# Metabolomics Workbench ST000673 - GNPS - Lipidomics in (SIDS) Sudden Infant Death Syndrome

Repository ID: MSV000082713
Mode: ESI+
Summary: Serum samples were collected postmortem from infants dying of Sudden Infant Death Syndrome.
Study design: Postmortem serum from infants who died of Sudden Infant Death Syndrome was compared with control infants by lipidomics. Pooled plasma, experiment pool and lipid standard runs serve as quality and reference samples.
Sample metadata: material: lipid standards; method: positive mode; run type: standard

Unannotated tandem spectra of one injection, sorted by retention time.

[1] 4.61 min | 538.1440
mz <- c(281.0504, 521.1169, 223.0622, 538.1434, 207.0312, 503.1042, 297.0818, 299.0617, 400.9821, 415.0375)
int <- c(1.00, 0.86, 0.61, 0.47, 0.28, 0.25, 0.11, 0.11, 0.10, 0.07)

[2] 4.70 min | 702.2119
mz <- c(702.2117, 355.0694, 371.1007, 429.0879, 445.1187, 341.0172, 281.0504, 223.0629, 667.1750, 266.9980)
int <- c(1.00, 0.58, 0.56, 0.43, 0.41, 0.26, 0.17, 0.13, 0.12, 0.11)

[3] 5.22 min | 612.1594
mz <- c(281.0504, 355.0692, 612.1620, 297.0821, 595.1329, 223.0635, 207.0323, 299.0616, 373.0806, 266.9991)
int <- c(1.00, 0.78, 0.75, 0.61, 0.26, 0.24, 0.11, 0.09, 0.07, 0.06)

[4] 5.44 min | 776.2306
mz <- c(776.2308, 371.1011, 355.0699, 445.1201, 429.0883, 281.0511, 741.1938, 503.1068, 341.0169, 297.0821)
int <- c(1.00, 0.43, 0.41, 0.24, 0.22, 0.18, 0.16, 0.16, 0.16, 0.06)

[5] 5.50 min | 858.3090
mz <- c(858.3087, 100.1123, 534.9580, 596.9915, 685.0590, 207.9988, 747.0511)
int <- c(1.00, 0.11, 0.04, 0.02, 0.02, 0.01, 0.01)

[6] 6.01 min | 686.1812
mz <- c(686.1806, 355.0691, 371.1003, 281.0497, 266.9977, 429.0881, 223.0631, 297.0823, 207.0313, 373.0786)
int <- c(1.00, 0.88, 0.73, 0.22, 0.12, 0.11, 0.10, 0.08, 0.04, 0.04)

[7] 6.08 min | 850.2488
mz <- c(850.2485, 355.0696, 371.1006, 445.1196, 429.0867, 815.2112, 341.0178, 281.0506, 503.1063, 266.9985)
int <- c(1.00, 0.43, 0.33, 0.21, 0.18, 0.16, 0.11, 0.10, 0.06, 0.05)

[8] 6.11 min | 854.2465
mz <- c(854.2452, 819.2079, 357.0668, 373.0992, 355.0685, 356.0695, 447.1185, 371.1000, 372.1006, 431.0852)
int <- c(1.00, 0.14, 0.13, 0.10, 0.07, 0.07, 0.07, 0.06, 0.05, 0.05)

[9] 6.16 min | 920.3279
mz <- c(920.3245, 88.1127, 824.4694, 643.5552, 554.2133, 642.5581, 860.4482, 903.5679, 903.6104, 641.5591)
int <- c(1.00, 0.26, 0.24, 0.10, 0.04, 0.04, 0.03, 0.03, 0.03, 0.01)

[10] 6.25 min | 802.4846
mz <- c(802.4904, 715.4575, 532.2358, 445.2031, 579.5326, 455.3356, 483.3682, 223.9712, 749.4741, 742.5792)
int <- c(1.00, 0.55, 0.23, 0.23, 0.04, 0.04, 0.03, 0.02, 0.02, 0.02)

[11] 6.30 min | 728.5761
mz <- c(717.5902, 184.0726, 680.5014, 718.5900, 728.5712, 556.5065, 681.4977, 557.5085)
int <- c(1.00, 0.38, 0.35, 0.20, 0.18, 0.14, 0.07, 0.04)

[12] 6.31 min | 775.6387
mz <- c(717.5872, 184.0726, 775.6407)
int <- c(1.00, 0.24, 0.15)

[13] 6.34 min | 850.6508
mz <- c(790.4940, 850.6500, 739.5679, 579.5201, 579.5384, 737.0577, 355.0698, 734.4714)
int <- c(1.00, 0.41, 0.08, 0.06, 0.06, 0.06, 0.05, 0.03)

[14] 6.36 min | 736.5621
mz <- c(736.5613, 534.5231, 707.0269, 516.5125, 707.5262, 696.4609, 469.8039, 294.2808, 535.5243, 346.0076)
int <- c(1.00, 0.07, 0.06, 0.06, 0.02, 0.02, 0.01, 0.01, 0.01, 0.01)

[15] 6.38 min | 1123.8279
mz <- c(1123.8303, 739.5709, 740.5725, 680.4957, 741.5728, 681.5041, 556.5045, 717.5831, 791.5059)
int <- c(1.00, 0.55, 0.16, 0.08, 0.04, 0.04, 0.03, 0.02, 0.02)

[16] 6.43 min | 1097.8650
mz <- c(739.5715, 1097.8588, 680.4969, 740.5732, 556.5020)
int <- c(1.00, 0.53, 0.18, 0.15, 0.06)

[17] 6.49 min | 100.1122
mz <- c(55.0577, 83.0876, 100.1140, 53.0426, 54.8933)
int <- c(1.00, 0.93, 0.90, 0.05, 0.04)

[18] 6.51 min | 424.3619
mz <- c(424.3594, 239.1499, 407.3319, 89.0614, 133.0868, 325.2773, 177.1126, 177.1204, 149.0279)
int <- c(1.00, 0.79, 0.46, 0.18, 0.13, 0.12, 0.05, 0.04, 0.03)

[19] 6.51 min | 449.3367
mz <- c(449.3351, 59.0626, 366.2043, 350.3298)
int <- c(1.00, 0.55, 0.05, 0.03)

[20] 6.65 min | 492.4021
mz <- c(102.1278, 492.4028, 363.1725, 475.2936, 419.2373, 307.1073, 251.0497, 149.0235, 391.2844, 475.3812)
int <- c(1.00, 0.82, 0.38, 0.35, 0.20, 0.12, 0.10, 0.08, 0.05, 0.04)

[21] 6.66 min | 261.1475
mz <- c(159.0003, 98.9767, 140.0001, 99.9788, 160.0381, 141.0083, 226.1056, 174.1094, 159.9096, 88.0804)
int <- c(1.00, 0.95, 0.54, 0.46, 0.29, 0.27, 0.26, 0.23, 0.22, 0.21)

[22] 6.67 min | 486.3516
mz <- c(88.1135, 399.2541, 451.4437, 451.2683, 451.3943)
int <- c(1.00, 0.18, 0.08, 0.04, 0.04)

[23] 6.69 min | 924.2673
mz <- c(924.2699, 371.1016, 355.0700, 429.0883, 445.1202, 889.2339, 341.0184, 281.0518, 503.1064, 519.1406)
int <- c(1.00, 0.27, 0.27, 0.21, 0.16, 0.14, 0.09, 0.07, 0.03, 0.03)

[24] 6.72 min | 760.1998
mz <- c(760.1997, 371.1006, 355.0696, 429.0862, 281.0504, 223.0625, 266.9966, 341.0175, 445.1202, 579.5206)
int <- c(1.00, 0.39, 0.29, 0.10, 0.09, 0.05, 0.05, 0.04, 0.04, 0.02)

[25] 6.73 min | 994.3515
mz <- c(994.3547, 959.2648, 959.2820, 88.1125, 934.2969, 934.3517, 909.4368, 907.4034, 932.6420)
int <- c(1.00, 0.19, 0.18, 0.16, 0.09, 0.07, 0.04, 0.04, 0.02)

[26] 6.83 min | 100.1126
mz <- c(100.1139, 55.0578, 83.0869, 58.0677)
int <- c(1.00, 1.00, 0.73, 0.03)

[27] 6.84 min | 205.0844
mz <- c(118.0856, 169.9724, 170.0893, 127.9531, 188.0988, 163.9673, 188.1366, 205.0824, 122.9402, 187.1044)
int <- c(1.00, 0.99, 0.92, 0.90, 0.73, 0.59, 0.41, 0.40, 0.38, 0.38)

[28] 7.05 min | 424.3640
mz <- c(239.1483, 424.3629, 407.3328, 133.0853, 89.0607, 177.1100)
int <- c(1.00, 0.99, 0.40, 0.20, 0.12, 0.11)

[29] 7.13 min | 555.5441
mz <- c(537.5321, 265.2717, 266.2747, 555.5452, 264.2682, 267.2790, 535.5266, 519.5249, 283.2823, 284.2846)
int <- c(1.00, 0.32, 0.23, 0.23, 0.15, 0.09, 0.09, 0.07, 0.04, 0.04)

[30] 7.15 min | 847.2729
mz <- c(847.2644, 571.5057, 529.4715, 572.0259, 547.4814, 572.4673, 571.9811, 542.4449, 571.9987)
int <- c(1.00, 0.16, 0.04, 0.04, 0.04, 0.02, 0.02, 0.02, 0.01)
